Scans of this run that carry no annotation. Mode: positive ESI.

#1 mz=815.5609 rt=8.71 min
# over 50%
815.560
# 20 to 50%
813.588
# 5 to 20%
117.090	365.135	813.083
# up to 5%
99.078	101.093	175.130	215.148	261.000	471.342	498.327	505.331	812.519

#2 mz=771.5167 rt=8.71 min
# over 50%
771.518
# 5 to 20%
87.043	117.089	563.379	588.536	748.519	750.577	768.547	769.039	769.547
# up to 5%
200.121	337.105	719.985	749.518

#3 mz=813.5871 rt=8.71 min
# over 50%
117.090	175.131	337.101	497.321	813.589
# 20 to 50%
99.079	244.168	447.296	471.342	498.323	563.373	809.470	809.601	810.597

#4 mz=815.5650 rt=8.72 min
# over 50%
815.560
# 5 to 20%
117.090	355.029	813.083	813.588
# up to 5%
101.096	175.132	244.164	302.209	447.291	497.316	505.341	727.423	813.524

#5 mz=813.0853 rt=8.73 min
# over 50%
813.093
# 20 to 50%
117.090	175.131	233.174	273.188	337.103	447.299	497.326	795.547	809.471	810.585
# 5 to 20%
563.370	679.460	810.459

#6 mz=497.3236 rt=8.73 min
# over 50%
494.566
# 20 to 50%
495.568	497.324
# up to 5%
495.406	495.499

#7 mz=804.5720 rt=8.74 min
# over 50%
117.090	175.132	355.029
# 20 to 50%
99.079	186.123	215.144	233.175	244.167	273.183	505.331	737.491
# 5 to 20%
219.031	447.297	679.457

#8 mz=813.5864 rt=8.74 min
# over 50%
117.090	813.586
# 20 to 50%
99.079	233.174	244.164	273.184	355.026	447.294	505.337	563.380	621.419	679.464	737.502	810.606

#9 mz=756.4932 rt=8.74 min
# over 50%
337.105	756.494
# 20 to 50%
754.019	754.518
# 5 to 20%
87.043	203.127	338.109	598.539	733.490
# up to 5%
115.074	200.122	365.141	733.997	752.572

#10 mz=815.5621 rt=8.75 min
# over 50%
815.562
# 5 to 20%
813.084	813.589
# up to 5%
117.090	175.130	186.126	233.176	244.165	273.185	302.210	447.295	505.333	563.383	679.463

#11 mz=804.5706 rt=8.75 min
# over 50%
117.090
# 20 to 50%
115.073	175.131	186.124	215.143	233.176	244.167	273.184	302.210	355.029	505.335	563.378	621.421	737.499

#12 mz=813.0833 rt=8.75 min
# over 50%
813.083
# 20 to 50%
117.089	563.382
# 5 to 20%
101.095	175.133	233.175	273.187	337.102	389.252	447.288	505.332	621.418	679.459	810.610

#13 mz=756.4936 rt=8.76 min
# over 50%
337.104	756.494
# 20 to 50%
754.013	754.518
# 5 to 20%
87.042	338.106	365.135	733.484
# up to 5%
184.072	200.120	261.167	445.234	733.984	753.567

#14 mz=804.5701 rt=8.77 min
# over 50%
117.089	175.132	244.166	273.185
# 20 to 50%
101.095	157.122	186.125	215.146	233.174	302.208	447.294	505.339	563.376	621.415

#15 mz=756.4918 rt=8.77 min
# over 50%
337.104	756.495
# 20 to 50%
87.043	754.014	754.519
# 5 to 20%
203.126	338.108	733.486
# up to 5%
200.124	229.143	339.109	441.305	752.543	753.480

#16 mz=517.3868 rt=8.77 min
# over 50%
233.114	517.385
# 20 to 50%
235.128
# 5 to 20%
195.134	234.117	515.360
# up to 5%
101.067	113.057	147.115	208.766	233.072	236.131	261.153	263.165

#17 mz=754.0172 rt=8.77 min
# over 50%
337.105	754.016
# 20 to 50%
87.042	203.127	751.535
# 5 to 20%
81.030	99.083	157.121	229.141	338.105	733.487	750.534	752.036
# up to 5%
215.148

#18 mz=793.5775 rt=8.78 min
# over 50%
117.090	175.132	233.174	262.196
# 20 to 50%
87.044	101.095	108.085	115.073	157.124	204.152	291.216
# 5 to 20%
137.110	320.237	791.586

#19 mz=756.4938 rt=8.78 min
# over 50%
756.495
# 20 to 50%
337.105	754.016	754.520
# 5 to 20%
87.042	258.158	338.109	733.502	733.992
# up to 5%
203.126	365.140	519.399	753.497	753.556

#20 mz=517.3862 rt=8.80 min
# over 50%
517.386
# 20 to 50%
233.114
# 5 to 20%
235.130	515.359
# up to 5%
95.083	149.058	195.138	212.134	234.118	235.104	236.131	251.123	469.310	515.270

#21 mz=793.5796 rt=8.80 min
# over 50%
117.090	175.133	233.173
# 20 to 50%
87.043	99.080	108.085	115.074	137.104	157.123	195.145	204.154	262.196
# 5 to 20%
101.095	291.217

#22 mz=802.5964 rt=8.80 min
# over 50%
117.089	175.132	215.145	505.335
# 20 to 50%
99.079	186.124	233.174	244.166	273.188	302.207	331.224	447.293	621.417	679.459

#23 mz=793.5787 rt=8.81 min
# over 50%
117.090	175.133	233.175
# 20 to 50%
87.043	101.094	108.084	115.074	137.105	166.126	204.151	291.217
# 5 to 20%
157.121	215.170	425.308

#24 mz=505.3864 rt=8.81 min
# over 50%
505.386
# 5 to 20%
503.273
# up to 5%
105.072	113.130	127.099	157.100	256.276	301.036	365.137	457.279	502.350	503.325	503.363	503.427

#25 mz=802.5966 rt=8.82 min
# over 50%
117.090	175.132	244.166
# 20 to 50%
99.080	186.123	215.144	273.187	302.209	389.250	447.294	505.332	737.501	800.534	801.040

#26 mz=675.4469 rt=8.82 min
# over 50%
337.105	365.134	675.450
# 20 to 50%
673.465	673.499
# 5 to 20%
99.080	157.118	283.263	338.109	366.138	417.223	652.470	672.497	672.970

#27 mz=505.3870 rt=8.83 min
# over 50%
505.384
# 20 to 50%
503.285
# 5 to 20%
503.367	503.423
# up to 5%
97.023	121.026	202.157	221.154	228.162	282.285	337.095	365.139	471.455	487.402

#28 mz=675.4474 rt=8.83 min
# over 50%
365.134	673.496	675.446
# 20 to 50%
337.101
# 5 to 20%
235.158	335.220	366.139	391.243	419.238	672.495	672.969
# up to 5%
206.138	338.107	392.252

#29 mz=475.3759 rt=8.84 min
# over 50%
473.360	475.377
# 20 to 50%
191.103
# 5 to 20%
191.072	192.102	253.044	309.041	309.109	337.106	365.169	421.250	472.328	473.215	473.294

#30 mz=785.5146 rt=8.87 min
# over 50%
785.518
# 20 to 50%
87.042	783.037	783.541
# 5 to 20%
99.078	200.122	258.167	316.201	365.137	762.520	763.013
# up to 5%
203.126	429.301	781.556

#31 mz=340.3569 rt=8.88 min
# over 50%
340.356
# 5 to 20%
338.108
# up to 5%
83.085	88.059	88.072	105.033	121.103	163.075	184.172	303.301	304.303	321.320	337.110	338.343

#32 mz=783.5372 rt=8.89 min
# over 50%
87.042	783.544
# 20 to 50%
762.517	763.013	781.541
# 5 to 20%
175.132	184.072	287.185	316.705	365.128	763.521	779.534	780.544	781.048

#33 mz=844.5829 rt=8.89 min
# over 50%
844.586
# 5 to 20%
117.089	365.138	842.103	842.617
# up to 5%
175.135	233.172	447.287	563.382	679.459	808.010	834.101	841.571	841.926

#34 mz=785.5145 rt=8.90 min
# over 50%
785.514
# 20 to 50%
783.036	783.535
# 5 to 20%
87.043	762.505	763.015
# up to 5%
81.029	99.079	115.074	203.126	258.161	782.587	783.428	783.611

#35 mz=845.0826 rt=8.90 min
# over 50%
845.083
# 5 to 20%
842.107	842.602	843.106	843.574
# up to 5%
87.042	117.089	157.123	175.134	215.145	389.253	808.008	841.568	841.941

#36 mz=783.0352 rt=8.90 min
# over 50%
87.042	783.037
# 20 to 50%
779.516	780.565
# 5 to 20%
117.089	203.127	261.167	762.516	763.518	779.466	780.490	781.049	781.073	781.480

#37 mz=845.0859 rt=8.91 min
# over 50%
845.084
# 20 to 50%
842.102	842.605
# 5 to 20%
841.573	843.109	843.578
# up to 5%
117.090	175.132	215.140	233.176	244.169	273.186	621.416	795.541

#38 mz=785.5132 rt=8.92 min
# over 50%
785.515
# 20 to 50%
783.033	783.538
# 5 to 20%
87.042	762.506
# up to 5%
101.096	200.124	203.132	258.166	345.231	365.132	591.375	763.006	782.965

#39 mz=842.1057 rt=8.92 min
# over 50%
842.102
# 20 to 50%
117.088	175.134
# 5 to 20%
87.042	244.167	337.102	389.250	447.292	505.331	621.415	737.502	839.557	839.628	840.117

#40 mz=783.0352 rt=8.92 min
# over 50%
783.038
# 20 to 50%
87.043	762.510
# 5 to 20%
117.085	175.136	200.118	203.128	371.244	763.011	779.503	779.559	780.550	781.042	781.432

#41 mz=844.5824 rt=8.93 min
# over 50%
844.583
# 20 to 50%
842.605
# 5 to 20%
842.106
# up to 5%
117.090	175.133	389.263	447.292	505.326	563.382	621.422	679.466	737.497	834.084	841.575

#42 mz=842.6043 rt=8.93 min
# over 50%
842.610
# 20 to 50%
175.132	505.335
# 5 to 20%
81.030	117.090	233.176	389.251	447.296	563.393	621.420	679.457	839.612	840.132	841.084

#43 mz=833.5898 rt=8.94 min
# over 50%
117.090	175.131	244.166
# 20 to 50%
115.075	157.119	186.123	215.145	233.174	273.187	302.209	447.293	505.337	621.422	737.500

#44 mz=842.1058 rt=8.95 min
# over 50%
842.105
# 20 to 50%
117.090	679.461
# 5 to 20%
175.131	233.173	273.185	447.292	505.333	563.374	621.414	737.502	795.535	839.564	839.617

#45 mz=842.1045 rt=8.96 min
# over 50%
842.106
# 20 to 50%
563.373	621.413
# 5 to 20%
81.030	117.091	175.131	233.175	389.250	447.294	505.331	679.460	737.503	795.536	840.138

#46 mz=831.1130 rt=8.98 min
# over 50%
117.090	175.133	215.145	244.165	447.293
# 20 to 50%
99.078	157.122	186.123	233.175	273.186	302.207	621.414	679.464	737.500

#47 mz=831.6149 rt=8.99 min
# over 50%
117.090	175.132	215.145	233.174	244.167	302.206	563.378	621.422	829.562	830.058
# 20 to 50%
186.122	273.186	505.335	679.461

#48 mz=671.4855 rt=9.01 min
# over 50%
671.485
# 20 to 50%
669.426
# 5 to 20%
333.208	401.232	415.320	669.939
# up to 5%
117.090	217.196	233.177	339.294	355.253	357.207	387.215	398.855

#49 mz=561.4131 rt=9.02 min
# over 50%
282.279	310.311	561.416
# 5 to 20%
281.295	299.307	309.329	310.270	311.316	327.336	559.379	559.519
# up to 5%
137.104	283.281	559.436

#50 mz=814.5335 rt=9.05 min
# over 50%
814.534
# 20 to 50%
87.042	812.060	812.561
# 5 to 20%
203.128	791.527	792.038
# up to 5%
81.030	99.079	117.090	175.135	762.512	792.538	811.614

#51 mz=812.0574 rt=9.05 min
# over 50%
87.043	812.057
# 5 to 20%
81.026	99.078	101.095	117.089	157.121	175.129	203.127	791.531	792.026	792.533	809.577	810.084

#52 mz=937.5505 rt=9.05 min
# over 50%
937.551
# 20 to 50%
935.537
# 5 to 20%
751.349	765.568	807.417	881.495
# up to 5%
251.127	395.026	396.027	413.032	780.408	842.511	882.499	935.668

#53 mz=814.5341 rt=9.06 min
# over 50%
814.536
# 20 to 50%
812.061	812.560
# 5 to 20%
87.043	233.174	791.534	792.035
# up to 5%
117.089	203.126	229.143	261.173	652.588	792.534	811.569

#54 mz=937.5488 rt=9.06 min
# over 50%
937.550
# 20 to 50%
935.535
# 5 to 20%
807.429	881.486
# up to 5%
413.027	677.279	695.291	705.346	751.365	765.566	779.416	808.413	882.483	934.679

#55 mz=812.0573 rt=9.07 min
# over 50%
87.042	812.065
# 20 to 50%
117.089	791.533	792.036	809.586
# 5 to 20%
81.029	101.099	175.131	203.128	261.230	762.512	808.569	810.084

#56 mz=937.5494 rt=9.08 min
# over 50%
937.550
# 5 to 20%
807.410	935.534
# up to 5%
251.124	649.286	695.285	751.350	779.417	808.417	825.423	842.493	881.476	882.481	935.449

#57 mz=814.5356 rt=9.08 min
# over 50%
814.536
# 20 to 50%
812.058	812.562
# 5 to 20%
81.030	87.043	117.092	791.538	792.033	811.609
# up to 5%
99.079	115.077	203.122	260.238	616.569

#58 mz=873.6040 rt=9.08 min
# over 50%
873.607
# 5 to 20%
117.089	871.124	871.635
# up to 5%
87.042	175.135	186.124	233.174	313.195	389.248	447.291	621.422	737.532	870.628

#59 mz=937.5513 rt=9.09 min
# over 50%
937.551
# 5 to 20%
751.351	807.408	935.538
# up to 5%
395.023	413.028	677.282	706.337	765.571	808.420	842.494	881.473	882.495	933.681

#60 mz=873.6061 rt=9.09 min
# over 50%
873.602
# 5 to 20%
871.123	871.633
# up to 5%
99.081	117.090	175.132	244.161	313.196	447.290	505.333	621.418	737.506	863.105	870.634

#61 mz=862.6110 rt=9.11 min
# over 50%
117.090	175.131	273.185
# 20 to 50%
99.079	101.094	186.123	215.141	233.177	244.166	302.207	331.228	563.379	621.412	679.461

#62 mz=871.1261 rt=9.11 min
# over 50%
871.127
# 20 to 50%
117.090	563.372
# 5 to 20%
87.042	175.130	273.186	389.255	447.290	505.334	621.417	679.453	737.508	795.538	868.634

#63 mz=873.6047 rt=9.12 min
# over 50%
873.603
# 5 to 20%
871.126	871.627
# up to 5%
117.090	175.131	389.251	447.290	505.336	563.373	621.415	679.460	737.501	853.586	870.617

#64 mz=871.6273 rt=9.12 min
# over 50%
871.630
# 20 to 50%
117.090	175.132	447.295	563.377	679.460	737.503
# 5 to 20%
389.250	505.335	621.413	795.537	853.591	868.651	870.108

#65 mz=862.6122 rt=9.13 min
# over 50%
117.090	175.132	244.166
# 20 to 50%
99.079	101.095	115.074	215.145	233.173	273.186	302.208	389.247	447.301	505.330	679.462

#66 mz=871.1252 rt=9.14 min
# over 50%
871.127
# 5 to 20%
117.090	175.131	233.173	273.188	302.209	447.291	505.333	563.374	621.416	679.461	737.500	868.645	869.148

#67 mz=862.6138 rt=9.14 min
# over 50%
117.090	175.132	273.187
# 20 to 50%
99.079	186.122	215.144	233.173	244.163	302.206	447.291	563.376	621.418	679.460	737.504

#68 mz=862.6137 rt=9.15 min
# over 50%
117.090	175.132	186.124	215.145	244.165	273.186	302.208
# 20 to 50%
99.079	233.174	302.710	389.258	505.339	679.460	859.081

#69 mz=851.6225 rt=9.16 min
# over 50%
117.089	157.121	175.132	233.173	262.198	291.215
# 20 to 50%
87.042	99.081	101.094	115.073	166.127	204.155	349.261
# 5 to 20%
320.236

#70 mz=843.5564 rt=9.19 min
# over 50%
843.559
# 20 to 50%
841.080	841.586
# 5 to 20%
87.042	229.139	820.553	821.055	841.901
# up to 5%
81.029	258.162	365.134	839.616	840.629	841.240

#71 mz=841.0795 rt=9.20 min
# over 50%
87.042	841.079
# 20 to 50%
820.552	821.054	838.600
# 5 to 20%
101.094	117.091	157.119	203.130	258.160	261.172	365.134	837.559	839.104

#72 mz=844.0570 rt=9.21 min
# over 50%
844.059
# 20 to 50%
841.080	841.582	842.083
# 5 to 20%
87.043	203.126	229.141	820.560	821.056
# up to 5%
200.120	233.174	527.401	821.551	841.914

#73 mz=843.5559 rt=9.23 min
# over 50%
843.557
# 20 to 50%
841.080	841.582
# 5 to 20%
87.043	791.535	820.562	821.056
# up to 5%
81.028	203.128	527.409	821.562	840.916	841.246	841.908

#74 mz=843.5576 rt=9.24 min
# over 50%
843.558
# 20 to 50%
841.083	841.584
# 5 to 20%
87.043	229.143	820.552	821.040
# up to 5%
200.124	365.143	839.582	840.605	840.885	841.239	841.474

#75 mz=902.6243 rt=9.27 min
# over 50%
902.624
# 5 to 20%
899.651	899.688	900.141	900.639
# up to 5%
99.079	117.087	186.125	447.291	505.333	795.545	898.619	899.133	899.947

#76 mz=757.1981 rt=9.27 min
# over 50%
99.079	117.090	157.122	175.133
# 20 to 50%
81.029	87.042	233.172	438.287	447.297	467.309	496.324	737.501	754.528	755.563

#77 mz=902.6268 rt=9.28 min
# over 50%
902.625
# 5 to 20%
117.091	175.133	900.145	900.653
# up to 5%
389.252	447.287	563.378	679.463	737.502	795.543	899.620	899.666	899.971

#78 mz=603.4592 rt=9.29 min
# over 50%
319.187	603.459
# 5 to 20%
259.164	317.171	320.190	601.405	601.453	601.530
# up to 5%
81.030	87.044	175.127	233.172	283.245	321.194

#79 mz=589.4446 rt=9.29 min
# over 50%
305.171	587.548	589.444
# 5 to 20%
99.079	108.084	151.110	175.132	303.201	306.174	310.311	313.274	586.415	586.479	587.429

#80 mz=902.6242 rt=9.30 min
# over 50%
902.624
# 20 to 50%
900.144	900.651
# 5 to 20%
899.648
# up to 5%
117.088	175.131	233.174	313.197	563.380	621.419	737.499	898.667	899.135	900.295

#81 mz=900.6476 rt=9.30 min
# over 50%
900.649
# 5 to 20%
115.075	117.089	175.133	273.185	505.340	563.378	621.420	679.459	737.503	897.678	898.186	898.665	899.135

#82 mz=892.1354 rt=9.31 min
# over 50%
117.091	175.132	273.186
# 20 to 50%
99.079	115.074	215.144	233.173	244.168	302.207	331.228	447.300	737.501	795.532	889.647

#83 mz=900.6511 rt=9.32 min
# over 50%
900.649
# 20 to 50%
117.090	175.134	505.334	621.416
# 5 to 20%
389.257	447.292	563.373	679.463	737.501	795.547	853.589	898.670	899.139

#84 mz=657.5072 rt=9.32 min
# over 50%
657.507
# 20 to 50%
655.491
# up to 5%
81.029	133.085	229.138	232.042	247.831	319.228	335.264	355.262	375.249	376.218	403.241	654.444

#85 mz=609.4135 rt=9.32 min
# over 50%
609.412
# 5 to 20%
117.090	186.125	244.164	273.182	409.270	505.335	607.484
# up to 5%
99.079	206.138	267.181	291.215	302.206	606.416

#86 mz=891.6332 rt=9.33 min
# over 50%
117.090	175.133	244.167
# 20 to 50%
99.079	101.093	115.075	157.121	186.121	215.144	233.174	273.187	302.210	888.103	889.655

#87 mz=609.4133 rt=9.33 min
# over 50%
609.410
# 5 to 20%
117.090	186.124	247.827	563.377	607.479
# up to 5%
267.143	302.708	313.271	361.255	389.253	438.290	503.322	589.483

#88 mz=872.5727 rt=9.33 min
# over 50%
872.579
# 20 to 50%
870.097	870.600
# 5 to 20%
87.042	849.594	850.074
# up to 5%
117.089	203.125	591.369	593.276	710.671	850.574	868.625	869.565

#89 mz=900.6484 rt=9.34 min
# over 50%
900.647
# 20 to 50%
737.500
# 5 to 20%
117.091	175.132	447.290	505.338	563.379	621.418	679.460	680.463	795.543	853.584	897.660	899.145

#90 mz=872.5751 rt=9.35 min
# over 50%
872.579
# 20 to 50%
870.100	870.602
# 5 to 20%
87.043	117.090	593.273	850.080	869.602
# up to 5%
115.074	207.122	534.259	594.280	849.572	850.587

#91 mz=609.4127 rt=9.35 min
# over 50%
609.413
# 5 to 20%
117.090	186.122	215.146
# up to 5%
81.030	87.041	99.079	267.180	286.860	305.874	331.233	371.243	563.371	606.450

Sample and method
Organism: Homo sapiens
Mass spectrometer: maXis
Material: feces
Data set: Danone fermentation study
